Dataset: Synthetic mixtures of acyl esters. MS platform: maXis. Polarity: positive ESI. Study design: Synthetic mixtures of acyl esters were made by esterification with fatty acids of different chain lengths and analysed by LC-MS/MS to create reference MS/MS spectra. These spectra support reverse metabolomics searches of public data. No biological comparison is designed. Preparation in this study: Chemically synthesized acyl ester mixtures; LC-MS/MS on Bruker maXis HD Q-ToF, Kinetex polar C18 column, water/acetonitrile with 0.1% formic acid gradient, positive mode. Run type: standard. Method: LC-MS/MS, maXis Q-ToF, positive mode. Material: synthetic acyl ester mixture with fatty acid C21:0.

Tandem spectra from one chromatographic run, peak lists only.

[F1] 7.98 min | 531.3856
{"peak_list": [[197.080, 31], [529.333, 20], [529.372, 25], [529.412, 31], [531.384, 999]]}

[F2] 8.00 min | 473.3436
{"peak_list": [[471.334, 36], [473.343, 999]]}

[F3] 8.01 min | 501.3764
{"peak_list": [[181.081, 44], [255.118, 34], [295.150, 34], [499.385, 46], [501.376, 999]]}

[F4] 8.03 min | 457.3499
{"peak_list": [[195.097, 33], [209.079, 49], [251.131, 40], [263.125, 35], [307.154, 34], [455.235, 38], [457.348, 999]]}

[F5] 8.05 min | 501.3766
{"peak_list": [[163.072, 39], [181.083, 30], [209.078, 57], [237.111, 49], [253.140, 35], [501.376, 999]]}

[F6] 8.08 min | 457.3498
{"peak_list": [[181.083, 65], [183.061, 38], [209.075, 39], [237.109, 50], [255.120, 35], [457.349, 999]]}

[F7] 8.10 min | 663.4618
{"peak_list": [[207.064, 43], [327.227, 441], [328.230, 146], [439.199, 38], [495.274, 71], [551.323, 56], [660.611, 43], [661.344, 49], [661.449, 56], [663.466, 999]]}

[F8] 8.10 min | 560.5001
{"peak_list": [[183.060, 436], [195.095, 419], [207.097, 519], [237.112, 425], [327.166, 431], [557.452, 464], [558.471, 464], [560.492, 999]]}

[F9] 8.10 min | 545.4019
{"peak_list": [[181.082, 43], [197.078, 60], [283.117, 51], [543.323, 53], [543.426, 38], [545.401, 999]]}

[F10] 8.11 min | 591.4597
{"peak_list": [[179.106, 47], [237.114, 70], [393.213, 38], [589.299, 62], [589.354, 62], [589.429, 999]]}

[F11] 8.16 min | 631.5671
{"peak_list": [[197.080, 56], [631.564, 999]]}

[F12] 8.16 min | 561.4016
{"peak_list": [[265.105, 47], [559.336, 52], [559.384, 41], [561.397, 999]]}
